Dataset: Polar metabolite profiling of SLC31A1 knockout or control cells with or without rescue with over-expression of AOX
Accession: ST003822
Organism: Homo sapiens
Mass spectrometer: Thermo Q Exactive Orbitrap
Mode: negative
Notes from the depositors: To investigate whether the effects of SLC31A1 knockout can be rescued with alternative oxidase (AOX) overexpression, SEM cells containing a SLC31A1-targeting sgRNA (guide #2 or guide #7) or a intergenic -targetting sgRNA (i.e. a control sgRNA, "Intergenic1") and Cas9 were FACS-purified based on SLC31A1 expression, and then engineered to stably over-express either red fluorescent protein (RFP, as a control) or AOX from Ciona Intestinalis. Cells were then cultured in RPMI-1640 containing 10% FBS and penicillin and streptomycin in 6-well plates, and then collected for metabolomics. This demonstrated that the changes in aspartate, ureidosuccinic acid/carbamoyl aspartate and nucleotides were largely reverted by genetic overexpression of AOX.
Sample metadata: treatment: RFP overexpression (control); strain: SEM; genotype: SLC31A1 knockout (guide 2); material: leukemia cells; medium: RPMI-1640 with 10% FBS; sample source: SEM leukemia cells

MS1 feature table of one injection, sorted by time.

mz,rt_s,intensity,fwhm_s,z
292.068,693,1.1e5,33,-
185.009,693,7.9e4,15,-
588.077,695,1.6e5,12,-
153.990,695,2.0e5,11,-
170.995,695,9.9e4,12,-
357.047,695,9.2e4,26,-
308.073,695,7.8e4,11,-
231.051,696,9.5e4,18,-
108.004,696,3.8e5,97,-
112.988,696,3.0e5,8,-
452.083,696,2.1e5,11,-
89.011,696,1.2e5,12,-
142.051,696,8.0e4,11,-
425.095,698,5.0e5,37,1
231.015,698,2.8e5,17,-
363.094,698,2.1e5,12,1
312.008,698,1.9e5,45,-
288.950,698,1.8e5,23,1
611.151,698,1.5e5,15,1
272.041,698,1.3e5,13,-
138.002,698,9.6e4,21,-
170.010,698,7.6e4,6,-
198.004,700,6.7e5,51,-
186.005,700,4.3e5,15,-
617.156,700,2.6e5,12,1
187.025,700,1.6e5,31,-
143.035,700,9.5e4,38,-
152.036,700,7.6e4,14,-
96.960,701,1.4e6,8,-
112.988,701,3.1e5,5,-
347.026,701,1.9e5,14,-
211.002,701,1.7e5,21,-
611.114,701,1.0e5,17,-
216.910,701,9.9e4,11,-
306.998,701,7.5e4,11,-
261.073,702,1.1e5,15,-
217.036,703,6.0e5,15,-
293.052,703,4.8e5,18,-
124.017,703,4.8e5,15,-
125.024,703,2.8e5,20,-
142.015,703,2.0e5,26,-
512.095,703,1.4e5,13,-
118.942,703,1.1e5,11,-
157.014,703,7.9e4,21,-
513.091,704,4.5e5,15,1
511.075,704,1.4e5,15,-
89.024,704,1.2e6,128,-
197.994,704,3.2e5,14,-
365.037,704,3.1e5,15,1
123.009,704,2.5e5,20,-
459.079,704,9.7e4,14,-
539.985,704,7.6e4,12,-
233.031,705,1.9e5,20,-
108.004,706,7.2e5,6,-
313.005,706,6.4e5,49,-
153.989,706,3.3e5,6,-
449.076,706,2.5e5,26,-
131.035,706,1.9e5,232,-
320.063,706,1.9e5,17,-
100.988,706,1.7e5,6,-
78.959,706,1.3e5,11,-
86.025,706,1.0e5,14,-
438.058,707,9.5e4,12,-
198.061,707,2.8e5,11,-
482.962,707,2.6e5,12,1
365.073,707,1.4e5,61,-
200.998,707,1.4e5,21,-
121.041,707,1.2e5,426,-
185.112,707,1.0e5,17,-
172.026,707,7.6e4,9,-
128.035,709,1.1e6,262,1
75.009,709,6.4e5,229,-
439.054,709,3.2e5,12,1
237.025,709,1.6e5,11,-
118.030,709,1.2e5,38,-
497.079,709,9.3e4,93,-
229.036,709,9.0e4,8,-
322.981,709,8.8e4,6,-
364.992,710,1.3e6,3,1
427.055,710,1.2e6,3,-
351.039,710,9.0e5,9,1
402.995,710,8.4e5,3,-
304.997,710,6.8e5,6,-
424.051,710,6.8e5,6,-
350.977,710,5.9e5,6,-
276.988,710,5.4e5,3,-
407.029,710,5.3e5,3,-
458.904,710,3.9e5,5,-
391.033,710,3.9e5,3,-
362.052,710,3.5e5,3,-
380.055,710,3.2e5,3,-
353.055,710,2.9e5,5,-
426.023,710,2.7e5,3,-
362.085,710,2.7e5,11,-
350.042,710,2.5e5,9,-
485.060,710,2.5e5,6,-
393.049,710,2.4e5,3,-
235.027,710,2.2e5,3,-
460.902,710,2.0e5,6,-
383.066,710,1.2e5,5,-
495.081,710,1.1e5,4,-
559.099,710,1.1e5,6,-
300.037,710,1.1e5,17,-
273.006,710,1.0e5,6,-
275.015,710,9.0e4,6,-
539.070,710,8.8e4,6,-
537.054,710,8.7e4,6,-
527.069,710,8.6e4,5,-
390.038,710,8.3e4,6,-
254.992,710,7.8e4,6,-
197.977,710,1.3e6,12,-
197.995,710,8.4e5,11,-
154.997,710,6.9e5,17,-
244.047,710,4.7e5,12,1
212.990,710,2.9e5,17,-
219.969,710,2.7e5,23,-
123.994,710,2.0e5,9,-
119.035,710,1.8e5,83,-
161.036,710,1.6e5,28,-
290.968,710,1.6e5,9,-
235.010,710,1.3e5,6,-
347.062,710,1.2e5,29,-
185.987,710,1.2e5,5,-
112.012,710,1.1e5,17,-
172.958,710,1.1e5,21,-
419.085,710,1.0e5,16,-
157.087,710,1.0e5,23,-
251.962,710,9.5e4,9,-
449.093,710,9.2e4,8,-
153.020,710,9.0e4,6,-
152.036,710,8.5e4,14,-
413.095,710,8.0e4,9,-
441.090,710,7.9e4,7,-
215.020,710,7.7e4,15,-
467.068,710,7.5e4,10,-
226.036,710,7.4e4,5,-
136.994,712,1.3e6,17,-
197.995,712,1.3e6,15,-
135.986,712,8.0e5,18,-
125.007,712,7.2e5,17,-
108.000,712,6.6e5,17,-
108.992,712,5.2e5,17,-
139.994,712,2.9e5,17,-
138.986,712,2.8e5,18,-
351.058,712,2.2e5,14,-
109.007,712,1.7e5,17,-
201.982,712,1.7e5,31,-
286.920,712,1.3e5,26,-
463.987,712,1.3e5,16,-
87.045,712,1.2e5,31,-
126.986,712,1.2e5,14,-
143.072,712,1.0e5,32,-
504.931,712,9.6e4,12,-
448.078,712,9.3e4,23,-
242.177,712,8.8e4,5,-
584.121,712,7.8e4,3,-
423.080,713,1.1e5,18,-
168.984,713,3.2e5,18,-
154.994,713,3.2e5,14,-
107.991,713,3.2e5,18,-
154.985,713,2.7e5,17,-
110.000,713,1.2e5,15,-
277.145,713,1.2e5,13,-
150.002,713,1.1e5,83,-
302.998,713,9.3e4,5,-
233.155,713,8.1e4,5,-
418.964,713,7.6e4,11,-
207.015,715,1.0e6,15,-
151.994,715,9.6e5,18,-
110.991,715,7.7e5,18,-
197.913,715,5.6e5,17,-
124.994,715,5.4e5,17,-
197.971,715,3.3e5,14,-
197.957,715,2.5e5,6,-
96.004,715,1.9e5,15,-
164.018,715,1.6e5,18,-
294.994,715,1.5e5,19,-
309.965,715,1.2e5,16,-
171.103,715,1.1e5,350,-
461.095,715,1.0e5,47,-
351.012,715,9.2e4,6,-
198.986,716,8.8e5,11,-
156.004,716,1.8e5,14,-
145.051,716,1.4e5,212,-
107.995,716,1.2e5,15,-
236.998,716,1.1e5,11,-
101.061,716,9.8e4,40,-
185.112,716,9.6e4,350,-
463.075,716,8.1e4,23,1
381.068,716,7.8e4,3,-
198.060,718,4.0e5,9,-
112.988,718,3.3e5,8,-
71.014,718,2.2e5,43,-
139.023,718,1.8e5,159,-
583.117,718,1.7e5,17,-
123.995,718,1.7e5,12,-
154.009,718,1.6e5,12,-
185.082,718,9.4e4,12,-
153.020,718,9.1e4,61,-
171.988,718,9.0e4,38,-
491.105,718,8.7e4,64,-
493.085,718,8.4e4,5,-
505.040,718,8.1e4,6,-
242.176,718,7.8e4,5,-
338.990,719,3.9e5,17,-
247.010,719,6.4e5,9,-
154.004,719,6.0e5,12,-
421.063,719,4.8e5,16,1
321.047,719,4.5e5,22,1
335.063,719,4.3e5,78,-
318.047,719,2.2e5,38,-
390.982,719,1.7e5,32,-
604.071,719,1.5e5,14,-
201.041,719,1.5e5,20,-
114.020,719,1.1e5,350,-
129.056,719,1.1e5,423,-
408.086,719,1.0e5,5,-
509.080,719,7.6e4,6,-
470.088,719,7.6e4,12,-
159.066,719,7.4e4,9,-
359.026,721,5.6e5,17,1
333.047,721,1.5e6,26,-
185.009,721,1.9e5,21,-
170.995,721,1.3e5,34,-
124.998,721,1.2e5,18,-
112.999,721,1.2e5,376,-
114.056,721,8.2e4,198,-
226.018,722,4.9e5,66,-
469.084,722,2.7e5,21,-
112.988,722,2.2e5,5,-
395.969,724,8.7e5,3,-
396.962,724,4.7e5,3,-
257.982,724,4.1e5,6,-
357.047,724,9.6e4,19,-
453.089,724,7.7e5,69,-
171.139,724,1.7e5,351,-
171.030,724,1.1e5,14,-
274.057,725,9.1e4,12,-
212.003,726,4.7e5,129,-
198.064,726,1.6e5,15,-
454.093,727,1.6e5,40,-
319.049,727,9.1e4,20,-
481.977,727,8.0e4,14,-
148.033,727,7.9e4,86,-
493.064,727,7.3e4,19,-
173.009,729,1.5e6,17,1
461.058,729,8.8e5,17,1
364.042,729,3.4e5,15,-
263.041,729,2.5e5,17,-
229.977,729,2.2e5,58,-
71.014,729,1.8e5,8,-
287.041,729,1.6e5,28,-
247.046,729,1.4e5,18,-
449.094,729,1.3e5,14,-
189.021,729,1.3e5,23,-
369.000,729,1.2e5,13,-
219.051,729,9.9e4,31,-
439.074,729,9.6e4,23,1
485.023,729,7.7e4,10,1
516.966,729,7.5e4,16,-
306.986,732,1.6e6,3,1
257.982,732,1.1e6,4,-
304.079,732,7.0e5,10,-
362.042,732,6.5e5,17,-
291.036,732,3.0e5,46,-
237.026,732,2.0e5,15,-
391.033,732,1.6e5,3,-
136.033,732,1.4e5,18,-
379.033,732,1.3e5,4,-
276.987,732,1.1e5,4,-
251.041,732,9.5e4,17,-
288.036,732,9.5e4,14,-
153.946,732,9.3e4,6,-
345.047,732,8.9e4,21,-
260.993,732,8.0e4,5,-
339.058,733,7.9e5,17,1
421.044,733,3.1e5,14,1
112.988,733,2.6e5,11,-
267.072,733,2.5e5,14,1
286.069,733,1.9e5,11,-
146.018,733,1.1e5,162,-
420.048,733,1.0e5,12,-
193.036,733,8.7e4,38,-
385.063,733,8.2e4,30,-
257.031,734,3.3e5,15,-
259.046,735,5.9e5,28,-
559.099,735,1.5e5,15,-
134.047,735,9.8e4,105,-
307.031,736,4.8e5,15,-
154.004,736,1.8e5,29,-
130.999,736,9.1e4,29,-
379.053,736,8.6e4,41,-
153.992,738,1.3e5,6,-
363.057,738,8.5e4,39,-
378.049,739,3.5e5,26,-
449.058,739,2.2e5,69,-
533.079,739,1.7e5,23,-
565.106,739,1.2e5,63,-
467.069,739,1.2e5,20,-
611.114,739,9.7e4,23,-
389.074,739,8.0e4,22,1
99.020,739,7.4e4,339,-
431.048,741,1.7e5,24,1
96.970,741,6.8e5,185,-
91.022,741,4.7e5,450,-
383.047,741,2.6e5,20,-
141.020,741,2.2e5,46,-
403.053,741,2.0e5,15,1
599.112,741,1.1e5,35,-
154.005,742,1.5e5,6,-
377.053,742,9.0e4,23,-
249.026,744,1.8e5,13,-
198.005,745,1.5e6,69,1
99.009,745,7.2e5,272,-
87.009,745,5.9e5,210,-
405.069,745,2.2e5,48,-
341.074,745,1.9e5,15,1
185.987,745,1.4e5,58,-
422.089,745,1.0e5,9,-
507.101,745,1.0e5,33,1
509.079,745,8.2e4,30,-
312.037,747,3.9e5,15,1
112.988,747,2.7e5,5,-
153.991,747,1.3e5,12,-
341.016,747,1.0e5,15,1
317.052,747,1.0e5,29,-
422.066,747,7.4e4,9,-
97.030,747,7.3e4,43,-
364.992,748,3.7e5,3,1
259.985,748,3.7e5,6,-
276.988,748,1.7e5,6,-
260.993,748,1.5e5,6,-
350.977,748,1.1e5,6,-
391.034,748,9.7e4,3,-
451.074,749,3.3e5,45,-
371.027,749,2.0e5,17,-
137.036,749,1.5e5,380,-
463.074,749,7.7e4,34,-
391.053,750,1.3e5,52,1
216.015,750,1.2e6,26,1
261.025,750,4.3e5,32,1
172.025,750,3.9e5,29,-
427.054,752,5.6e5,32,1
426.059,753,1.3e5,28,-
229.959,753,1.3e5,24,-
387.058,755,2.2e5,25,1
538.085,755,7.4e4,34,-
353.037,756,3.1e5,12,-
361.042,756,5.4e5,17,-
339.047,756,1.2e5,17,-
381.032,757,1.7e5,14,1
309.047,758,1.7e5,28,-
515.090,759,3.0e5,34,1
409.044,759,2.2e5,32,-
231.051,759,1.6e5,15,-
495.080,759,9.4e4,26,-
129.092,759,8.1e4,345,-
567.123,759,8.0e4,31,-
306.986,761,1.5e6,3,1
579.029,761,1.1e5,11,-
276.988,761,9.5e4,6,-
260.993,761,7.7e4,6,-
112.988,761,2.6e5,20,-
289.020,761,2.4e5,20,1
285.026,761,1.6e5,20,-
153.991,761,1.0e5,17,-
477.069,761,9.6e4,20,-
347.004,761,7.6e4,15,-
143.976,762,1.3e5,14,-
369.009,762,1.1e5,14,1
154.005,762,8.6e4,9,-
166.999,762,8.3e4,22,-
187.966,764,2.8e5,14,-
345.059,765,1.1e5,11,-
231.015,766,7.6e5,15,1
245.031,766,3.4e5,18,-
159.030,767,6.7e5,14,-
240.871,769,7.6e4,23,-
160.893,769,7.5e4,39,-
493.064,770,1.1e5,31,-
169.015,770,7.0e5,17,1
303.036,770,3.4e5,28,1
349.042,770,2.7e5,37,1
581.101,770,9.6e4,48,-
162.894,770,9.4e4,35,-
518.090,770,9.2e4,14,-
424.055,770,9.0e4,25,-
535.095,770,7.8e4,34,-
187.025,772,3.1e5,17,-
477.090,772,8.9e4,20,-
154.004,772,8.3e4,29,-
379.034,773,2.2e5,12,-
537.106,773,1.6e5,20,-
157.014,773,2.6e5,22,-
139.004,773,1.4e5,35,-
397.043,773,1.3e5,25,-
297.047,773,9.5e4,17,-
215.998,773,8.6e4,17,-
219.015,775,2.6e5,26,-
210.986,775,1.4e5,15,-
